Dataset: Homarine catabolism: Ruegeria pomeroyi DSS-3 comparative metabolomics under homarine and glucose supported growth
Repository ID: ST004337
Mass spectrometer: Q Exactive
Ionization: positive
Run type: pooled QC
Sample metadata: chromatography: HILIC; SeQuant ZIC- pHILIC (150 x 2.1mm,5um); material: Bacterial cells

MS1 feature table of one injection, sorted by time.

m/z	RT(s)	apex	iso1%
110.060	467	2.8e4	-
142.123	467	2.7e4	-
211.169	467	2.3e4	-
186.112	467	2.3e4	-
123.742	467	2.2e4	-
164.107	467	1.6e4	-
226.211	467	1.5e4	-
125.107	467	5.1e4	-
125.110	467	2.4e4	-
288.290	467	1.8e4	-
680.480	467	1.7e4	-
125.096	467	1.6e4	-
113.035	467	1.5e4	-
209.154	467	1.4e4	-
126.105	468	9.8e4	-
164.136	468	2.4e4	-
511.748	468	2.2e4	-
148.039	468	2.1e4	-
398.374	468	1.9e4	-
126.091	468	1.8e4	-
120.102	469	3.9e4	-
140.034	469	2.2e4	-
317.843	469	2.2e4	-
146.081	469	2.0e4	-
371.327	469	1.9e4	-
162.128	469	1.8e4	-
144.066	469	1.7e4	-
174.185	469	1.4e4	-
100.113	470	1.2e5	-
152.057	470	2.3e4	-
180.102	470	2.0e4	-
332.185	470	1.7e4	-
215.088	470	1.7e4	-
475.297	470	1.6e4	-
147.076	470	1.5e4	-
122.060	470	1.4e4	-
205.097	471	6.1e4	-
188.071	471	5.2e4	-
166.050	471	4.0e4	-
150.027	471	3.7e4	-
192.175	471	2.1e4	-
140.011	471	1.7e4	-
247.165	471	1.6e4	-
121.076	471	1.6e4	-
272.142	471	1.5e4	-
144.102	472	8.9e4	-
310.890	472	2.6e4	-
506.793	472	2.5e4	-
133.072	472	2.1e4	-
208.133	472	1.8e4	-
603.746	472	1.7e4	-
138.049	472	1.6e4	-
213.160	472	1.5e4	-
291.070	473	5.6e4	-
116.985	473	2.9e4	-
605.743	473	2.7e4	-
610.698	473	2.6e4	-
126.053	473	1.9e4	-
607.741	473	1.6e4	-
84.081	473	1.5e4	-
199.038	474	7.7e4	-
141.034	474	2.5e4	-
278.203	474	1.8e4	-
121.101	474	1.4e4	-
228.123	474	1.4e4	-
81.045	475	9.8e4	-
191.089	475	8.0e4	-
114.987	475	3.4e4	-
508.791	475	2.3e4	-
612.697	475	1.6e4	-
211.108	475	1.4e4	-
208.116	476	9.8e4	-
269.088	476	8.2e4	-
312.888	476	2.3e4	-
307.044	476	2.1e4	-
608.701	476	1.9e4	-
154.098	476	1.4e4	-
172.097	477	3.0e4	-
513.746	477	2.8e4	-
117.114	477	2.6e4	-
537.166	477	1.8e4	-
318.939	477	1.7e4	-
124.076	477	1.7e4	-
101.035	477	1.5e4	-
197.040	478	7.9e4	-
315.845	478	2.0e4	-
615.654	478	1.5e4	-
137.082	478	1.5e4	-
284.295	478	1.5e4	-
139.087	478	1.4e4	-
138.091	479	8.0e4	-
516.703	479	1.5e4	-
182.118	479	1.4e4	-
67.030	480	1.6e4	-
137.130	482	1.9e4	-
172.152	482	1.4e4	-
140.146	484	2.1e4	-
105.068	484	1.7e4	-
178.072	485	1.6e4	-
246.134	485	1.6e4	-
113.035	485	1.5e4	-
138.136	486	7.5e4	-
186.185	486	1.7e4	-
332.709	486	1.4e4	-
122.071	486	1.2e5	-
124.087	486	9.9e4	-
136.087	486	7.2e4	-
111.092	486	6.8e4	-
93.138	486	6.7e4	-
151.097	486	6.7e4	-
154.097	486	6.3e4	-
87.092	486	5.9e4	-
149.082	486	4.7e4	-
158.081	486	3.8e4	-
139.096	486	3.5e4	-
206.102	486	3.0e4	-
108.056	486	2.3e4	-
92.131	486	2.0e4	-
170.129	486	1.9e4	-
204.123	486	1.8e4	-
152.071	486	1.4e4	-
175.108	488	1.1e5	-
142.869	488	3.5e4	-
140.871	488	3.4e4	-
286.249	488	1.8e4	-
340.348	488	1.6e4	-
189.139	489	1.5e4	-
148.060	489	1.4e4	-
233.112	490	1.6e4	-
383.399	490	1.6e4	-
81.045	491	1.1e5	-
337.983	491	5.3e4	-
138.969	491	4.8e4	-
120.066	491	2.9e4	-
251.223	491	2.5e4	-
275.175	491	1.9e4	-
106.075	492	3.3e4	-
173.128	492	1.5e4	-
162.128	492	1.5e4	-
245.150	492	1.4e4	-
124.087	493	1.2e5	-
126.066	493	1.2e5	-
69.045	493	1.1e5	-
85.077	493	1.1e5	-
84.056	493	1.1e5	-
89.071	493	1.0e5	-
117.066	493	9.0e4	-
113.071	493	8.7e4	-
151.097	493	8.2e4	-
154.097	493	7.9e4	-
136.087	493	7.6e4	-
85.133	493	7.4e4	-
145.097	493	7.4e4	-
100.051	493	6.3e4	-
128.082	493	6.3e4	-
156.077	493	6.0e4	-
115.087	493	5.3e4	-
152.082	493	4.7e4	-
150.103	493	4.7e4	-
142.080	493	4.2e4	-
142.061	493	3.9e4	-
176.092	493	3.7e4	-
144.077	493	3.7e4	-
169.108	493	3.6e4	-
130.061	493	3.5e4	-
108.056	493	3.4e4	-
99.092	493	3.0e4	-
168.077	493	2.8e4	-
202.108	493	2.6e4	-
132.077	493	2.5e4	-
114.055	493	2.5e4	-
85.040	493	2.3e4	-
102.055	493	2.2e4	-
129.102	493	1.9e4	-
117.102	493	1.8e4	-
141.091	493	1.4e4	-
138.091	494	6.1e4	-
105.068	494	2.5e4	-
175.148	494	1.4e4	-
165.139	495	1.9e4	-
423.183	496	1.6e4	-
332.162	496	1.4e4	-
123.041	497	5.8e4	-
139.018	498	1.1e5	-
162.009	498	1.8e4	-
246.133	498	1.5e4	-
138.091	499	6.5e4	-
266.100	499	3.3e4	-
445.165	499	3.2e4	-
139.050	500	1.2e5	-
106.053	500	3.7e4	-
245.078	500	1.6e4	-
237.196	500	1.5e4	-
261.121	501	1.2e5	17
182.048	501	3.7e4	-
478.865	501	2.2e4	-
189.073	501	1.6e4	-
405.199	501	1.5e4	-
216.095	501	1.4e4	-
316.188	502	7.6e4	-
